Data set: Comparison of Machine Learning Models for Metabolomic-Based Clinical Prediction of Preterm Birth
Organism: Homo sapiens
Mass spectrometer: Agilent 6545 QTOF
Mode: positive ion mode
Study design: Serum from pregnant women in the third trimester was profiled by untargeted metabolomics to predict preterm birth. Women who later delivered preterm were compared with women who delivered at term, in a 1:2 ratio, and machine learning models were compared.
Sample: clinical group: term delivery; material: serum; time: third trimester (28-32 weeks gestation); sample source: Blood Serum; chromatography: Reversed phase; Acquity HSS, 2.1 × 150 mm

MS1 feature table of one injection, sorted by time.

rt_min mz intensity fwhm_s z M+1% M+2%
3.59 320.164 9.5e2 9 - - -
3.60 410.227 2.6e3 6 1 23 -
3.60 345.150 1.4e3 6 - - -
3.60 263.080 1.2e3 6 - - -
3.60 401.214 8.1e2 3 - - -
3.60 544.285 7.8e2 5 - - -
3.61 182.080 4.2e3 4 - - -
3.61 154.084 1.9e3 4 - - -
3.61 132.102 1.8e3 4 - - -
3.61 239.088 2.1e3 5 1 16 -
3.61 211.057 8.2e2 4 - - -
3.62 229.104 4.8e3 4 - - -
3.62 208.094 1.1e3 4 - - -
3.62 221.078 5.9e3 7 1 12 -
3.62 168.100 1.4e3 4 - - -
3.62 259.078 1.3e3 4 - - -
3.63 303.140 2.9e3 4 1 17 -
3.63 194.079 1.5e3 7 - - -
3.63 515.282 1.2e3 3 1 25 -
3.63 275.136 1.8e3 10 - - -
3.63 189.123 1.7e3 4 - - -
3.63 374.202 1.0e3 3 - - -
3.63 467.175 9.9e2 3 - - -
3.63 244.154 7.9e2 4 - - -
3.66 208.133 1.7e3 4 - - -
3.66 437.224 9.7e2 3 - - -
3.66 106.041 9.1e2 5 - - -
3.66 97.538 9.0e2 4 - - -
3.66 239.070 8.6e2 3 - - -
3.66 204.061 8.0e2 4 - - -
3.67 102.091 4.5e3 4 - - -
3.67 117.549 2.9e3 4 - - -
3.67 96.080 2.5e3 3 - - -
3.67 76.523 1.6e3 4 - - -
3.67 311.126 1.3e3 3 - - -
3.67 124.006 1.2e3 4 - - -
3.67 214.015 8.6e2 4 - - -
3.67 185.104 8.2e2 5 - - -
3.67 163.033 8.2e2 3 - - -
3.67 133.065 2.1e3 2 - - -
3.67 153.578 1.7e3 3 - - -
3.67 125.535 1.3e3 4 - - -
3.68 413.214 3.7e3 7 1 19 -
3.68 379.192 2.2e3 3 1 17 -
3.68 171.099 1.9e3 4 - - -
3.68 122.546 1.1e3 3 - - -
3.68 234.109 3.1e3 3 1 13 -
3.69 172.097 1.2e3 4 - - -
3.69 90.976 8.6e2 8 - - -
3.69 158.096 2.1e3 5 - - -
3.69 531.313 1.6e3 2 1 32 -
3.69 184.097 1.3e3 4 - - -
3.69 265.153 9.4e2 3 - - -
3.70 344.156 1.8e3 3 - - -
3.71 300.201 4.0e3 3 - - -
3.71 255.086 1.1e3 6 - - -
3.72 283.174 2.6e3 3 - - -
3.72 200.164 8.3e2 3 - - -
3.72 213.110 4.9e3 5 1 13 -
3.72 259.114 3.4e3 3 1 10 -
3.72 238.104 1.9e3 4 - - -
3.72 209.137 1.7e3 3 - - -
3.72 161.064 1.6e3 3 - - -
3.72 177.051 8.9e2 11 - - -
3.73 81.017 1.6e3 4 - - -
3.73 131.049 1.1e3 4 - - -
3.73 321.140 8.9e2 8 - - -
3.73 95.086 5.5e3 4 - - -
3.73 225.043 2.8e3 3 1 15 -
3.73 207.062 1.6e3 7 - - -
3.73 163.073 1.5e3 4 - - -
3.74 335.157 3.4e3 3 1 17 -
3.74 249.070 2.8e3 6 - - -
3.74 243.054 1.4e3 6 - - -
3.74 113.025 1.1e3 8 - - -
3.74 200.090 7.8e2 4 - - -
3.74 169.086 4.8e3 3 1 9 -
3.74 151.076 2.4e3 3 - - -
3.74 187.096 2.3e3 7 - - -
3.74 394.232 2.0e3 7 1 25 -
3.74 390.198 1.2e3 6 - - -
3.74 142.544 1.0e3 4 - - -
3.75 273.130 2.3e3 3 1 16 -
3.75 300.133 2.1e3 9 - - -
3.75 365.175 9.9e2 7 - - -
3.75 129.102 1.3e3 5 - - -
3.75 385.145 1.2e3 5 - - -
3.76 399.124 4.2e3 3 1 18 -
3.76 352.221 1.9e3 4 1 22 -
3.76 208.049 1.9e3 3 - - -
3.76 445.240 1.2e3 5 - - -
3.77 159.112 1.5e3 4 - - -
3.77 330.177 3.5e3 3 1 18 -
3.77 154.086 1.2e3 4 - - -
3.78 239.138 3.3e3 4 1 21 -
3.78 359.166 1.5e3 4 - - -
3.78 195.099 3.2e3 7 1 13 -
3.78 343.030 2.3e3 3 - - -
3.78 408.247 1.0e3 13 - - -
3.79 446.225 1.6e3 12 1 32 -
3.79 211.143 1.2e3 3 - - -
3.79 155.106 1.1e3 4 - - -
3.79 140.107 7.8e2 3 - - -
3.79 168.101 7.8e2 5 - - -
3.79 190.084 3.1e3 4 - - -
3.79 133.538 2.1e3 7 - - -
3.79 226.111 1.5e3 14 - - -
3.79 520.260 1.1e3 6 1 30 -
3.79 138.054 8.8e2 3 - - -
3.79 254.136 8.8e2 4 - - -
3.79 105.070 8.6e2 7 - - -
3.80 205.106 2.1e3 6 - - -
3.80 448.240 3.9e3 9 1 27 -
3.80 193.084 2.6e3 6 - - -
3.80 388.182 1.3e3 5 - - -
3.81 556.308 3.5e3 6 - - -
3.81 617.313 3.1e3 6 1 32 10
3.81 431.232 2.9e3 12 - - -
3.81 171.112 2.5e3 4 - - -
3.81 501.266 2.4e3 9 1 23 -
3.81 464.235 1.8e3 3 2 34 -
3.81 144.102 1.8e3 4 - - -
3.81 315.147 1.6e3 3 3 42 -
3.81 432.209 1.5e3 3 1 29 -
3.81 410.227 8.4e2 3 - - -
3.82 178.083 2.8e3 3 - - -
3.82 293.098 1.2e3 6 - - -
3.82 125.107 1.1e3 4 - - -
3.82 344.156 1.2e3 3 - - -
3.82 156.102 9.1e2 4 - - -
3.83 229.104 5.1e3 4 1 9 -
3.83 102.091 4.2e3 4 - - -
3.83 271.114 3.3e3 11 - - -
3.83 295.128 1.5e3 4 - - -
3.83 197.078 5.7e3 6 1 9 -
3.83 239.088 2.3e3 9 1 17 -
3.83 197.128 1.6e3 3 - - -
3.83 139.075 1.1e3 5 - - -
3.83 506.303 1.1e3 12 - - -
3.83 160.169 8.7e2 4 - - -
3.83 111.080 8.6e2 5 - - -
3.84 246.169 4.3e3 4 - - -
3.84 240.120 1.4e3 4 - - -
3.84 97.065 9.0e2 6 - - -
3.85 484.259 1.4e3 18 - - -
3.85 361.171 1.1e3 3 - - -
3.85 118.065 1.0e3 4 - - -
3.85 529.291 2.8e3 14 - - -
3.85 146.059 1.9e3 4 - - -
3.85 291.131 1.3e3 11 - - -
3.85 575.302 1.0e3 10 1 38 -
3.86 225.073 5.2e3 12 1 11 -
3.86 505.300 4.2e3 11 - - -
3.86 243.083 2.0e3 6 - - -
3.86 337.115 1.0e3 4 - - -
3.86 490.251 9.9e2 4 - - -
3.87 168.018 2.3e3 4 - - -
3.87 294.132 1.1e3 5 - - -
3.87 146.037 1.1e3 4 - - -
3.87 308.130 9.2e2 8 - - -
3.87 285.129 2.6e3 6 1 17 21
3.87 202.180 1.2e3 3 - - -
3.87 185.115 1.1e3 3 - - -
3.88 215.088 2.7e3 4 - - -
3.88 307.128 5.4e3 7 - - -
3.88 195.099 3.5e3 4 - - -
3.88 524.282 1.7e3 3 1 27 -
3.88 195.062 1.5e3 7 - - -
3.89 138.091 1.5e3 3 - - -
3.89 171.065 1.4e3 5 - - -
3.89 256.024 9.1e2 5 - - -
3.90 193.046 2.6e3 5 - - -
3.90 258.205 2.5e3 3 1 16 -
3.90 250.083 1.4e3 5 - - -
3.90 257.135 9.9e2 10 - - -
3.90 308.109 1.2e3 3 - - -
3.90 194.079 1.2e3 9 - - -
3.91 211.143 9.1e2 3 - - -
3.91 240.159 8.0e2 3 - - -
3.91 233.126 5.9e3 4 - - -
3.91 330.177 3.3e3 3 1 17 -
3.91 199.057 2.4e3 3 - - -
3.92 243.119 4.3e3 9 1 12 -
3.92 359.166 1.5e3 7 - - -
3.92 101.059 8.2e2 6 - - -
3.93 171.112 5.3e3 3 - - -
3.93 144.101 3.7e3 3 - - -
3.93 179.127 3.3e3 3 1 10 -
3.93 125.107 1.3e3 3 - - -
3.93 88.039 8.9e2 4 - - -
3.93 125.059 3.4e3 3 1 10 -
3.93 521.295 1.4e3 10 1 28 -
3.94 122.096 3.0e3 13 - - -
3.94 191.029 2.3e3 3 - - -
3.94 190.084 2.0e3 4 - - -
3.94 128.070 8.7e2 11 - - -
3.94 185.012 8.3e2 3 - - -
3.94 194.117 4.2e3 4 1 13 -
3.94 445.230 1.6e3 5 - - -
3.94 125.541 1.4e3 6 - - -
